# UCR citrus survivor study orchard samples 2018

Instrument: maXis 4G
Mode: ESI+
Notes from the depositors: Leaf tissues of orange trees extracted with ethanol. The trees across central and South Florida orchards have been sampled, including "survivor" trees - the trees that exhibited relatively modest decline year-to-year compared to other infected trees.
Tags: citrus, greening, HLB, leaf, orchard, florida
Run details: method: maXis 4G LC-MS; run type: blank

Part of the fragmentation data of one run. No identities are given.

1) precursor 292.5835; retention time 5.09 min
251.068 ... 100
252.073 ... 12
269.078 ... 27
281.078 ... 5

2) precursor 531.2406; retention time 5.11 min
81.029 ... 26
229.089 ... 35
259.095 ... 100
273.053 ... 19
285.042 ... 27
303.191 ... 51
304.200 ... 22
341.024 ... 25
387.303 ... 20
389.155 ... 19

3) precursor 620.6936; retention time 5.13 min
123.117 ... 76
217.052 ... 77
229.089 ... 69
263.066 ... 92
281.077 ... 80
287.079 ... 100
401.113 ... 83
409.006 ... 71
477.998 ... 88
491.144 ... 71

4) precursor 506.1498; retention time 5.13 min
229.086 ... 9
251.070 ... 51
259.095 ... 26
260.100 ... 5
265.083 ... 45
266.085 ... 11
269.078 ... 11
281.078 ... 100
282.081 ... 9
299.090 ... 18

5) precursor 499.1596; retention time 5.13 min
229.089 ... 25
251.071 ... 28
259.098 ... 100
260.099 ... 27
267.093 ... 17
268.096 ... 19
270.074 ... 18
303.057 ... 18
371.110 ... 18
384.105 ... 20

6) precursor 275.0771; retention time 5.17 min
102.090 ... 28
210.163 ... 28
213.059 ... 41
229.087 ... 74
231.037 ... 28
257.065 ... 67
263.161 ... 28
264.079 ... 28
266.073 ... 32
273.079 ... 100

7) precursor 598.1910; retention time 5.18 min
125.059 ... 39
213.057 ... 40
243.173 ... 48
264.073 ... 100
266.070 ... 40
273.080 ... 48
345.241 ... 71
369.107 ... 87
379.118 ... 46
476.138 ... 48

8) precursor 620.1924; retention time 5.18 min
163.150 ... 94
223.043 ... 51
305.066 ... 55
361.058 ... 51
377.107 ... 69
383.059 ... 73
386.101 ... 100
401.104 ... 61
402.114 ... 83
577.073 ... 57

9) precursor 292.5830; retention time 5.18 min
229.086 ... 5
251.067 ... 100
252.072 ... 14
269.077 ... 21
270.077 ... 6

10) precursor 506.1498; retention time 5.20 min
229.087 ... 7
251.069 ... 47
252.071 ... 5
259.098 ... 19
260.102 ... 5
265.086 ... 27
269.080 ... 10
281.079 ... 100
282.081 ... 10
299.088 ... 24

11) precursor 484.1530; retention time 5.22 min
189.056 ... 20
211.074 ... 11
217.051 ... 8
229.087 ... 29
243.102 ... 17
244.106 ... 11
245.117 ... 13
251.066 ... 14
259.096 ... 100
260.104 ... 11

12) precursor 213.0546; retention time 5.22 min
84.960 ... 42
143.999 ... 13
144.993 ... 15
149.009 ... 13
162.005 ... 14
184.056 ... 16
185.057 ... 24
191.059 ... 19
200.054 ... 13
213.053 ... 100

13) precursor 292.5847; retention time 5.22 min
251.070 ... 100
252.074 ... 18
269.078 ... 18

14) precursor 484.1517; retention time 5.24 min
189.054 ... 11
229.048 ... 11
229.086 ... 28
243.100 ... 12
253.078 ... 12
259.097 ... 100
260.101 ... 12
370.088 ... 13
370.115 ... 14
379.099 ... 12

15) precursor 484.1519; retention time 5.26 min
213.055 ... 13
217.048 ... 14
229.087 ... 20
243.099 ... 18
251.069 ... 17
259.096 ... 100
260.100 ... 9
273.080 ... 10
285.045 ... 10
369.110 ... 12

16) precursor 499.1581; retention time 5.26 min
189.059 ... 28
243.101 ... 24
251.070 ... 41
257.052 ... 22
259.098 ... 100
267.098 ... 54
268.104 ... 87
371.110 ... 31
387.121 ... 24
416.230 ... 24

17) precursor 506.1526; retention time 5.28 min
251.067 ... 61
252.076 ... 6
259.098 ... 22
265.083 ... 23
266.093 ... 4
269.075 ... 6
281.079 ... 100
282.082 ... 5
299.091 ... 22

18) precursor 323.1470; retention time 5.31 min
225.095 ... 8
241.051 ... 7
271.097 ... 6
281.079 ... 100
282.086 ... 21
285.121 ... 7
290.086 ... 12
297.110 ... 12
299.091 ... 29
323.148 ... 44

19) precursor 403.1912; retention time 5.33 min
80.947 ... 38
159.044 ... 30
229.086 ... 29
257.066 ... 29
259.106 ... 68
266.090 ... 29
334.115 ... 31
335.124 ... 27
371.108 ... 100
372.104 ... 31

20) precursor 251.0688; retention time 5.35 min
99.046 ... 3
121.101 ... 4
187.081 ... 2
193.081 ... 2
195.051 ... 6
201.094 ... 3
233.159 ... 4
235.000 ... 3
251.069 ... 100

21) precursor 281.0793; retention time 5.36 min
116.000 ... 3
171.067 ... 4
206.173 ... 4
217.164 ... 4
245.119 ... 3
258.079 ... 8
274.836 ... 4
277.077 ... 3
279.162 ... 4
281.081 ... 100

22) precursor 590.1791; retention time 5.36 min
81.032 ... 15
125.058 ... 29
243.173 ... 60
265.085 ... 40
266.072 ... 21
345.239 ... 100
346.244 ... 23
349.141 ... 92
371.106 ... 57
476.138 ... 32

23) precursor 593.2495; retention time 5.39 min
257.062 ... 20
265.085 ... 24
266.067 ... 20
275.075 ... 21
345.237 ... 16
349.143 ... 100
350.145 ... 26
371.104 ... 56
380.106 ... 23
476.135 ... 16

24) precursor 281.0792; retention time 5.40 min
130.008 ... 5
211.072 ... 4
220.150 ... 4
226.768 ... 5
229.081 ... 4
243.168 ... 5
249.088 ... 4
259.099 ... 6
278.102 ... 4
281.079 ... 100

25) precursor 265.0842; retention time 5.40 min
121.029 ... 4
141.020 ... 5
177.048 ... 11
181.052 ... 5
218.063 ... 13
231.062 ... 6
237.019 ... 5
244.060 ... 5
251.077 ... 6
265.083 ... 100

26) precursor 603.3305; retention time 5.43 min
81.032 ... 30
125.057 ... 24
243.172 ... 49
267.034 ... 12
281.076 ... 21
345.241 ... 100
346.241 ... 34
349.141 ... 44
386.112 ... 13
395.116 ... 10

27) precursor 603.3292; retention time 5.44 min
81.031 ... 36
125.058 ... 19
243.172 ... 46
281.076 ... 27
345.240 ... 100
346.245 ... 30
349.142 ... 68
350.145 ... 11
386.100 ... 13
491.138 ... 21

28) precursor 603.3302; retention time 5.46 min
81.032 ... 14
125.058 ... 17
243.173 ... 50
244.177 ... 7
281.081 ... 28
345.242 ... 100
346.243 ... 21
349.143 ... 59
350.146 ... 10
386.110 ... 38

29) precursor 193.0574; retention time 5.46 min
128.063 ... 24
133.040 ... 16
134.019 ... 49
135.040 ... 19
143.023 ... 43
152.030 ... 24
161.036 ... 100
170.042 ... 44
179.036 ... 24
193.057 ... 29

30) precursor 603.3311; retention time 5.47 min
81.031 ... 42
125.057 ... 27
229.087 ... 11
243.173 ... 60
281.075 ... 20
345.241 ... 100
346.250 ... 30
349.143 ... 65
386.114 ... 24
395.115 ... 14

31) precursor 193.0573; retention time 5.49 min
106.025 ... 16
134.019 ... 21
135.042 ... 30
141.068 ... 25
150.019 ... 19
156.044 ... 18
161.037 ... 96
170.041 ... 100
179.048 ... 21
193.055 ... 19

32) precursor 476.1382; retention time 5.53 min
229.087 ... 17
230.092 ... 5
251.068 ... 100
252.072 ... 7
269.078 ... 15
371.105 ... 19
380.112 ... 5

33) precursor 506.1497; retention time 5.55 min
217.049 ... 5
229.086 ... 11
245.117 ... 8
251.069 ... 36
252.088 ... 5
259.093 ... 13
265.084 ... 29
269.082 ... 8
281.080 ... 100
299.091 ... 18

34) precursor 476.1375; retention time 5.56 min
229.086 ... 18
245.118 ... 11
251.069 ... 100
252.074 ... 12
269.079 ... 15
371.104 ... 9
380.115 ... 4

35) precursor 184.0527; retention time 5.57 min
113.961 ... 18
129.061 ... 17
134.016 ... 17
141.956 ... 22
143.025 ... 19
148.053 ... 16
156.143 ... 19
161.036 ... 100
179.048 ... 39
182.049 ... 27

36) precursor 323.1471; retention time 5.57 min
175.039 ... 10
227.068 ... 13
241.046 ... 18
255.067 ... 10
281.079 ... 100
282.082 ... 32
290.082 ... 9
297.110 ... 11
299.090 ... 35
323.144 ... 71

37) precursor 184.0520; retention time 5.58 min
84.958 ... 25
98.971 ... 32
141.959 ... 42
143.027 ... 44
152.031 ... 70
161.037 ... 100
170.040 ... 79
173.043 ... 27
179.047 ... 81
182.050 ... 43

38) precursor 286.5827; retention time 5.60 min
169.063 ... 10
187.043 ... 17
187.079 ... 14
201.053 ... 11
229.084 ... 62
257.065 ... 16
266.069 ... 69
274.085 ... 14
275.075 ... 100
284.079 ... 13

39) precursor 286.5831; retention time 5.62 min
152.028 ... 9
166.078 ... 9
175.040 ... 11
229.084 ... 100
230.093 ... 8
257.073 ... 10
266.075 ... 19
275.076 ... 61
283.089 ... 15
285.044 ... 8

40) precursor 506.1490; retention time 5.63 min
229.087 ... 5
251.067 ... 48
252.072 ... 7
259.098 ... 20
265.087 ... 24
266.086 ... 6
269.082 ... 11
281.079 ... 100
282.082 ... 10
299.089 ... 24

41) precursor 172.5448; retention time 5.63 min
84.959 ... 18
100.953 ... 11
101.060 ... 14
132.002 ... 100
133.057 ... 14
150.013 ... 35
156.082 ... 11
159.067 ... 15
161.042 ... 16
170.043 ... 83

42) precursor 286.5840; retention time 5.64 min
90.977 ... 20
175.039 ... 22
213.050 ... 18
223.131 ... 17
229.086 ... 93
231.043 ... 18
233.011 ... 22
249.201 ... 17
266.070 ... 100
275.075 ... 94

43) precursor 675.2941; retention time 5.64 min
199.076 ... 9
213.036 ... 11
243.174 ... 18
345.236 ... 21
346.247 ... 26
349.140 ... 100
350.148 ... 58
363.090 ... 9
413.142 ... 8
479.087 ... 10

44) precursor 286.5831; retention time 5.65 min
187.042 ... 10
211.081 ... 10
214.063 ... 7
229.084 ... 100
243.143 ... 7
257.061 ... 11
266.071 ... 51
274.079 ... 7
275.075 ... 87
283.086 ... 9

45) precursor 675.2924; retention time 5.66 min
81.031 ... 16
315.139 ... 12
345.241 ... 22
346.243 ... 24
349.141 ... 100
350.146 ... 56
351.101 ... 12
351.145 ... 19
352.147 ... 16
384.116 ... 16

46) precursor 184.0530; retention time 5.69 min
134.019 ... 20
141.958 ... 18
152.030 ... 37
159.971 ... 25
161.035 ... 43
164.043 ... 25
168.060 ... 21
170.042 ... 100
179.050 ... 28
182.051 ... 27

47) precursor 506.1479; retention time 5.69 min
229.086 ... 12
251.068 ... 64
252.074 ... 7
259.099 ... 13
265.085 ... 36
266.085 ... 7
269.079 ... 16
281.078 ... 100
282.083 ... 12
299.090 ... 15

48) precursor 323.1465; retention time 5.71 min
107.086 ... 7
229.087 ... 8
255.063 ... 6
281.079 ... 100
282.084 ... 33
283.090 ... 9
285.115 ... 6
290.087 ... 10
299.086 ... 20
323.147 ... 42

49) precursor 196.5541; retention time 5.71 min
134.021 ... 19
143.027 ... 25
152.031 ... 61
161.036 ... 98
170.042 ... 100
173.045 ... 17
179.046 ... 47
182.051 ... 10
184.056 ... 17
193.059 ... 39

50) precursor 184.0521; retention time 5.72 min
113.966 ... 15
134.024 ... 14
141.960 ... 20
152.031 ... 16
156.140 ... 16
161.036 ... 61
169.054 ... 19
170.041 ... 100
179.046 ... 14
182.053 ... 24

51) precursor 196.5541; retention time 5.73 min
133.042 ... 21
134.019 ... 24
143.026 ... 65
152.030 ... 79
161.036 ... 100
170.041 ... 71
179.047 ... 61
182.048 ... 17
184.050 ... 28
193.061 ... 19

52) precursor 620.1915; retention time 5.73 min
171.153 ... 76
263.063 ... 98
273.051 ... 81
361.218 ... 100
384.111 ... 94
395.112 ... 99
401.114 ... 96
409.108 ... 92
506.144 ... 71
507.147 ... 93

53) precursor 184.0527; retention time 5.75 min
84.081 ... 19
133.042 ... 33
152.033 ... 37
155.084 ... 23
159.968 ... 23
161.037 ... 100
169.050 ... 20
170.040 ... 39
178.058 ... 19
179.043 ... 36

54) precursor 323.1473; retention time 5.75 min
213.053 ... 10
229.087 ... 18
241.052 ... 17
281.079 ... 100
282.085 ... 31
285.113 ... 11
290.084 ... 29
299.091 ... 15
321.166 ... 8
323.148 ... 41

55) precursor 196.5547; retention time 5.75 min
152.032 ... 36
155.090 ... 18
161.037 ... 96
170.042 ... 100
179.048 ... 24
180.049 ... 21
182.051 ... 28
184.054 ... 13
191.058 ... 12
193.060 ... 18

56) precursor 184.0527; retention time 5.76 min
97.968 ... 47
143.025 ... 21
144.002 ... 22
161.033 ... 100
161.137 ... 19
170.041 ... 62
173.050 ... 20
179.047 ... 39
181.204 ... 23
182.051 ... 28

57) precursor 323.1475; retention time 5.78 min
211.075 ... 10
241.051 ... 5
265.084 ... 7
267.076 ... 7
281.078 ... 100
282.088 ... 17
290.082 ... 11
299.087 ... 15
321.161 ... 7
323.147 ... 19

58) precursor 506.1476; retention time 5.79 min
229.085 ... 6
251.070 ... 48
259.097 ... 23
265.084 ... 38
266.084 ... 7
269.077 ... 5
281.079 ... 100
282.082 ... 10
299.088 ... 31
401.126 ... 4

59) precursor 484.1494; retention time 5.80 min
229.050 ... 15
229.087 ... 38
243.103 ... 32
252.071 ... 25
253.077 ... 26
259.096 ... 100
273.083 ... 16
370.087 ... 15
378.117 ... 33
379.118 ... 47

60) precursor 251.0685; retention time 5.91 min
99.079 ... 8
102.971 ... 5
131.089 ... 5
149.080 ... 5
160.037 ... 4
170.046 ... 8
181.030 ... 4
201.054 ... 6
249.192 ... 12
251.071 ... 100

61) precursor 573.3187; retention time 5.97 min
81.030 ... 28
125.057 ... 28
203.178 ... 6
243.175 ... 36
244.177 ... 12
342.120 ... 8
345.241 ... 100
346.244 ... 26
349.142 ... 43
379.073 ... 6

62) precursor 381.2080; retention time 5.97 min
187.037 ... 16
229.087 ... 35
257.079 ... 53
266.065 ... 24
267.096 ... 15
313.146 ... 100
314.151 ... 23
362.093 ... 21
371.099 ... 77
381.209 ... 16

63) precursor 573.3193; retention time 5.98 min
81.032 ... 20
125.058 ... 7
126.062 ... 5
183.101 ... 6
243.173 ... 32
251.066 ... 6
345.238 ... 100
346.243 ... 28
349.140 ... 48
350.147 ... 9

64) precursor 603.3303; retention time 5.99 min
81.031 ... 24
125.058 ... 33
243.172 ... 46
281.082 ... 9
282.085 ... 11
345.240 ... 100
346.247 ... 11
349.145 ... 30
350.140 ... 8
386.112 ... 9

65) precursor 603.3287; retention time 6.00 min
81.031 ... 22
81.070 ... 7
125.057 ... 17
183.098 ... 11
243.175 ... 29
281.080 ... 15
345.241 ... 100
346.246 ... 29
349.143 ... 30
386.108 ... 8

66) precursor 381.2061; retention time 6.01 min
229.049 ... 20
229.089 ... 16
248.061 ... 15
257.066 ... 35
266.075 ... 27
271.101 ... 25
275.070 ... 30
313.144 ... 90
371.102 ... 100
381.202 ... 21

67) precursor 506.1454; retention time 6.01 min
251.067 ... 33
259.097 ... 11
265.084 ... 31
266.087 ... 5
267.097 ... 5
269.079 ... 10
281.079 ... 100
282.075 ... 5
282.095 ... 6
299.088 ... 24

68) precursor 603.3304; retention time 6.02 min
81.031 ... 32
125.061 ... 23
135.120 ... 9
243.171 ... 34
281.079 ... 16
345.239 ... 100
346.247 ... 16
349.143 ... 75
377.107 ... 10
386.112 ... 11

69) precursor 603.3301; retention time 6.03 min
81.031 ... 24
125.056 ... 18
183.098 ... 11
243.173 ... 30
281.080 ... 10
345.241 ... 100
346.246 ... 37
349.143 ... 57
386.104 ... 10
491.143 ... 10

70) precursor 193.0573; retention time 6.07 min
133.041 ... 44
135.044 ... 84
143.023 ... 52
152.031 ... 100
156.049 ... 32
161.037 ... 62
170.042 ... 88
178.028 ... 27
179.049 ... 72
193.056 ... 83

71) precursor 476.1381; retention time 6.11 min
229.086 ... 14
245.115 ... 6
251.068 ... 100
252.068 ... 5
269.081 ... 16
371.103 ... 8

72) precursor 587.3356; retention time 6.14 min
81.030 ... 36
125.056 ... 24
243.176 ... 26
265.085 ... 22
266.070 ... 17
345.241 ... 100
346.244 ... 17
349.137 ... 18
362.102 ... 15
476.132 ... 17

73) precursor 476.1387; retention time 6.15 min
229.087 ... 23
245.114 ... 7
251.068 ... 100
252.068 ... 7
269.078 ... 20
275.076 ... 6
362.097 ... 5
371.102 ... 15
372.113 ... 4

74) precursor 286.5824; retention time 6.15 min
175.042 ... 21
181.087 ... 17
211.075 ... 31
229.087 ... 100
248.054 ... 23
257.065 ... 37
266.071 ... 68
268.317 ... 21
275.075 ... 70
276.085 ... 18

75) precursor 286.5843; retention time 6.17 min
129.069 ... 12
175.152 ... 14
198.021 ... 12
213.055 ... 18
215.039 ... 16
216.924 ... 13
229.087 ... 100
257.069 ... 17
266.070 ... 76
275.075 ... 78

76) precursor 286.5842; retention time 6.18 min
141.072 ... 9
175.038 ... 12
183.110 ... 11
208.055 ... 10
229.087 ... 51
230.086 ... 9
248.055 ... 16
266.071 ... 100
267.032 ... 13
275.076 ... 85

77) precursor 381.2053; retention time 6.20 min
173.061 ... 17
229.085 ... 19
257.080 ... 29
266.076 ... 22
275.075 ... 26
303.059 ... 15
313.145 ... 100
314.152 ... 46
371.104 ... 40
372.107 ... 20

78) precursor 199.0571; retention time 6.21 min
83.083 ... 17
149.022 ... 56
154.156 ... 48
158.027 ... 56
161.018 ... 49
176.040 ... 100
185.049 ... 69
185.213 ... 75
188.998 ... 55

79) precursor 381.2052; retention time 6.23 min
137.058 ... 10
229.083 ... 26
257.081 ... 55
263.136 ... 9
271.094 ... 12
272.103 ... 9
275.078 ... 9
313.145 ... 100
314.148 ... 14
371.104 ... 65

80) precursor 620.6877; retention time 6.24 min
228.078 ... 65
285.045 ... 65
292.015 ... 56
321.975 ... 56
361.229 ... 88
363.187 ... 60
394.306 ... 63
399.219 ... 57
401.123 ... 100
491.143 ... 64

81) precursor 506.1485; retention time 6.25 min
251.069 ... 36
252.071 ... 5
259.098 ... 16
265.084 ... 22
266.090 ... 9
269.080 ... 9
281.079 ... 100
282.085 ... 9
299.088 ... 6

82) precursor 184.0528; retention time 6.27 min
141.962 ... 28
143.025 ... 39
152.031 ... 30
155.035 ... 25
159.969 ... 23
169.052 ... 27
170.042 ... 100
173.045 ... 26
179.045 ... 29
182.052 ... 73

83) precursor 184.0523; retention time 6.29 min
81.068 ... 39
134.021 ... 49
141.962 ... 94
156.040 ... 48
159.973 ... 41
160.048 ... 44
170.043 ... 62
178.057 ... 100
179.048 ... 44
182.052 ... 59

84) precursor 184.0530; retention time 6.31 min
97.971 ... 62
124.032 ... 36
143.027 ... 31
147.045 ... 28
152.029 ... 87
156.966 ... 27
161.038 ... 100
170.041 ... 92
181.058 ... 32
182.052 ... 97

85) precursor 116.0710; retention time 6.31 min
97.068 ... 11
116.071 ... 100

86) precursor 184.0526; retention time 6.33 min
134.022 ... 60
141.956 ... 54
159.969 ... 34
161.036 ... 41
168.056 ... 28
169.053 ... 58
170.042 ... 100
173.044 ... 66
179.040 ... 38
182.054 ... 52

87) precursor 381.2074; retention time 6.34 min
215.036 ... 28
229.056 ... 22
229.081 ... 22
248.056 ... 32
257.086 ... 24
271.097 ... 38
275.080 ... 38
313.144 ... 100
314.152 ... 54
371.104 ... 78

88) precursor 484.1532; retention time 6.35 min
131.050 ... 16
189.055 ... 20
229.088 ... 17
251.066 ... 25
253.087 ... 23
259.095 ... 100
275.072 ... 19
369.109 ... 20
379.117 ... 15
481.259 ... 20

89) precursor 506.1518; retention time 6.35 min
229.091 ... 5
251.068 ... 63
252.073 ... 8
259.097 ... 23
265.085 ... 32
266.086 ... 6
269.074 ... 8
281.079 ... 100
282.081 ... 18
299.091 ... 15

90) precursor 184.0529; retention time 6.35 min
97.967 ... 18
123.080 ... 28
128.060 ... 19
141.961 ... 30
143.025 ... 27
152.028 ... 42
155.085 ... 22
161.035 ... 39
170.042 ... 100
182.050 ... 21

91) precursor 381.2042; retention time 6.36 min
229.090 ... 24
248.057 ... 9
258.081 ... 7
266.069 ... 8
267.031 ... 7
303.055 ... 10
313.144 ... 100
362.099 ... 7
371.104 ... 76
371.147 ... 6

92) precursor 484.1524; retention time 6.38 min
189.057 ... 17
205.052 ... 13
229.047 ... 13
252.072 ... 16
253.072 ... 19
259.097 ... 100
260.095 ... 12
285.044 ... 16
369.110 ... 19
370.091 ... 12

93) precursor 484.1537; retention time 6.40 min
229.090 ... 13
243.101 ... 11
251.064 ... 16
252.068 ... 25
253.077 ... 13
255.067 ... 9
259.099 ... 100
283.093 ... 10
369.110 ... 20
370.114 ... 13

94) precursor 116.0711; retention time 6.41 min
94.944 ... 10
116.070 ... 100

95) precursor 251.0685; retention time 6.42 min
79.073 ... 3
140.013 ... 3
168.975 ... 2
193.087 ... 4
195.067 ... 15
212.064 ... 4
249.159 ... 4
251.070 ... 100

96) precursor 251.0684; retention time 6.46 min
153.053 ... 9
170.038 ... 6
203.022 ... 5
228.947 ... 3
229.084 ... 6
251.069 ... 100

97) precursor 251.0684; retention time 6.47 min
133.016 ... 5
148.065 ... 6
153.094 ... 5
166.092 ... 5
168.991 ... 7
175.025 ... 6
185.121 ... 5
190.964 ... 6
195.066 ... 5
251.069 ... 100

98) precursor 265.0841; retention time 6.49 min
131.048 ... 7
141.020 ... 7
159.027 ... 6
177.046 ... 9
179.121 ... 10
223.093 ... 9
231.051 ... 11
233.794 ... 6
259.106 ... 8
265.082 ... 100

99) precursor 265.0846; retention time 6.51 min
79.049 ... 6
123.040 ... 6
142.980 ... 6
151.100 ... 8
178.041 ... 7
192.983 ... 9
218.069 ... 23
245.068 ... 10
248.064 ... 8
265.087 ... 100

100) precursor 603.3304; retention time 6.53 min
125.057 ... 16
243.172 ... 26
261.183 ... 7
266.067 ... 6
281.080 ... 13
345.242 ... 100
346.241 ... 15
349.142 ... 32
386.113 ... 14
491.143 ... 13
